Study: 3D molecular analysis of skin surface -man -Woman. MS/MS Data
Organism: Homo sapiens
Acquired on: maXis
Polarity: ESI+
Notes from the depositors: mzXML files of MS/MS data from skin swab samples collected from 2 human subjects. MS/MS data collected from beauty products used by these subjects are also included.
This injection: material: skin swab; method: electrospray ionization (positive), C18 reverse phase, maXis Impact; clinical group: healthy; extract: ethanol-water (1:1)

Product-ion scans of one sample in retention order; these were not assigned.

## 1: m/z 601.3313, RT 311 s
(176.977, 50)  (227.124, 66)  (397.212, 56)  (413.216, 59)  (415.235, 54)  (565.322, 50)  (583.302, 100)  (584.320, 57)  (585.330, 76)  (587.384, 57)

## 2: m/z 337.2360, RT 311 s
(121.035, 29)  (169.109, 35)  (201.083, 33)  (219.098, 31)  (223.125, 32)  (223.209, 31)  (248.972, 31)  (285.100, 29)  (311.149, 29)  (337.234, 100)

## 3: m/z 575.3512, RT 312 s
(177.107, 37)  (211.177, 37)  (229.145, 40)  (245.138, 52)  (387.240, 86)  (415.235, 100)  (439.261, 43)  (539.327, 47)  (557.324, 96)  (572.333, 43)

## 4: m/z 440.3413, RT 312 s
(101.908, 80)  (238.076, 73)  (242.069, 75)  (243.163, 81)  (267.124, 100)  (299.935, 78)  (319.126, 69)  (356.165, 69)  (413.876, 78)  (438.326, 97)

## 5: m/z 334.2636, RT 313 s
(110.093, 100)  (167.068, 44)  (227.058, 41)  (273.007, 48)  (273.151, 50)  (273.220, 91)  (290.251, 41)  (295.089, 47)  (332.208, 65)  (334.263, 54)

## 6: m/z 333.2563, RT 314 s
(105.070, 74)  (110.095, 93)  (119.090, 64)  (135.112, 67)  (207.067, 66)  (228.102, 72)  (273.223, 100)  (289.150, 64)  (291.249, 68)  (295.130, 76)

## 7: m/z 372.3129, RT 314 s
(105.096, 12)  (121.099, 11)  (171.104, 12)  (243.073, 11)  (253.216, 24)  (254.248, 15)  (268.264, 19)  (313.217, 35)  (370.296, 42)  (372.310, 100)

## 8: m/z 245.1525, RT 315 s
(106.905, 19)  (135.004, 24)  (139.057, 17)  (156.960, 12)  (189.135, 23)  (196.142, 22)  (200.032, 18)  (207.142, 23)  (226.180, 25)  (245.154, 100)

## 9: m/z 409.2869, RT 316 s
(151.114, 75)  (152.040, 94)  (214.148, 84)  (219.136, 93)  (220.946, 70)  (280.275, 100)  (308.204, 79)  (321.259, 78)  (352.289, 73)  (377.229, 75)

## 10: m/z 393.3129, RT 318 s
(126.058, 10)  (179.147, 9)  (199.127, 9)  (287.143, 10)  (305.172, 10)  (351.177, 9)  (365.209, 12)  (378.284, 10)  (391.250, 17)  (393.308, 100)

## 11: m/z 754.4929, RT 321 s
(126.049, 31)  (137.095, 33)  (286.102, 34)  (425.219, 31)  (437.197, 100)  (494.543, 37)  (549.275, 32)  (557.335, 34)  (711.319, 41)  (751.417, 49)

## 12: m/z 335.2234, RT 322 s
(111.108, 85)  (119.081, 75)  (163.069, 63)  (165.049, 69)  (185.998, 76)  (204.982, 69)  (229.104, 66)  (279.081, 82)  (314.154, 72)  (333.161, 100)

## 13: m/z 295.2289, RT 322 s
(130.999, 16)  (151.148, 13)  (160.131, 100)  (161.136, 36)  (176.155, 14)  (191.176, 13)  (205.042, 15)  (238.162, 15)  (249.205, 13)  (293.243, 38)

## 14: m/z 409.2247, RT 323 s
(113.996, 92)  (164.044, 66)  (191.132, 69)  (219.979, 68)  (255.003, 97)  (325.137, 89)  (327.164, 89)  (349.243, 85)  (407.244, 100)  (407.353, 69)

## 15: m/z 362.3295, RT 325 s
(87.869, 18)  (120.067, 20)  (233.146, 20)  (241.215, 17)  (250.091, 17)  (274.143, 16)  (305.809, 16)  (338.359, 17)  (344.314, 33)  (362.327, 100)

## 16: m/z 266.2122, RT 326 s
(100.988, 27)  (122.126, 25)  (175.018, 28)  (193.151, 25)  (206.126, 22)  (224.796, 29)  (248.147, 25)  (249.098, 24)  (264.146, 17)  (266.210, 100)

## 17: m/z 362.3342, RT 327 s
(128.118, 37)  (163.883, 39)  (168.062, 42)  (249.217, 33)  (294.135, 33)  (297.270, 36)  (303.197, 42)  (321.262, 36)  (344.314, 35)  (362.329, 100)

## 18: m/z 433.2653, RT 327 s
(134.999, 42)  (165.103, 53)  (197.113, 39)  (237.148, 100)  (237.183, 45)  (291.184, 43)  (324.158, 48)  (375.113, 46)  (375.225, 45)  (387.188, 39)

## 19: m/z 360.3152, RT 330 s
(114.090, 10)  (132.099, 19)  (150.110, 12)  (245.898, 14)  (264.195, 12)  (296.115, 12)  (321.280, 10)  (343.249, 27)  (344.245, 10)  (360.311, 100)

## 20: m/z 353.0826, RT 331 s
(114.073, 43)  (115.977, 42)  (179.179, 46)  (267.033, 58)  (295.201, 57)  (303.045, 75)  (313.210, 55)  (338.084, 57)  (351.212, 60)  (353.079, 100)

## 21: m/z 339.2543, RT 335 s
(143.883, 11)  (159.008, 14)  (177.976, 13)  (230.999, 12)  (237.057, 11)  (299.164, 30)  (326.325, 14)  (337.104, 100)  (337.233, 15)  (339.252, 52)

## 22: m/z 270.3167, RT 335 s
(96.001, 17)  (135.117, 75)  (151.143, 48)  (157.109, 49)  (167.987, 60)  (198.106, 58)  (213.118, 75)  (215.180, 57)  (223.803, 94)  (268.159, 100)

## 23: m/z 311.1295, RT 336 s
(142.939, 49)  (221.039, 22)  (222.148, 24)  (249.179, 20)  (251.144, 30)  (277.172, 32)  (277.212, 23)  (296.296, 35)  (309.145, 23)  (311.126, 100)

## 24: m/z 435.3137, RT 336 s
(136.923, 26)  (239.090, 29)  (258.190, 28)  (305.113, 28)  (369.148, 30)  (413.154, 28)  (424.210, 29)  (433.219, 35)  (433.260, 45)  (435.309, 100)

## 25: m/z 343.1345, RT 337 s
(125.104, 21)  (131.950, 27)  (237.220, 23)  (251.204, 25)  (271.165, 21)  (289.180, 21)  (300.321, 24)  (308.296, 32)  (328.183, 23)  (343.133, 100)

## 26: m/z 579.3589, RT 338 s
(311.135, 99)  (373.200, 62)  (393.226, 59)  (403.305, 68)  (414.115, 80)  (568.767, 61)  (576.342, 100)  (577.313, 93)  (577.328, 94)  (577.381, 63)

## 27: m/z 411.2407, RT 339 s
(107.047, 59)  (125.017, 54)  (174.119, 75)  (179.979, 56)  (273.221, 67)  (311.360, 56)  (332.756, 64)  (409.203, 100)  (409.282, 57)  (409.310, 84)

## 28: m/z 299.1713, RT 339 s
(189.085, 46)  (213.220, 51)  (221.224, 50)  (229.116, 53)  (245.228, 55)  (251.178, 54)  (281.046, 77)  (282.286, 100)  (284.291, 72)  (299.172, 65)

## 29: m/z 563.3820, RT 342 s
(111.081, 7)  (227.130, 10)  (243.166, 7)  (337.115, 8)  (393.242, 7)  (433.997, 8)  (437.240, 8)  (561.339, 15)  (561.355, 9)  (563.374, 100)

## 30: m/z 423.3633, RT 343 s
(157.089, 11)  (178.128, 11)  (290.190, 12)  (320.294, 100)  (321.297, 35)  (322.299, 17)  (406.352, 12)  (421.207, 13)  (421.245, 12)  (423.358, 61)
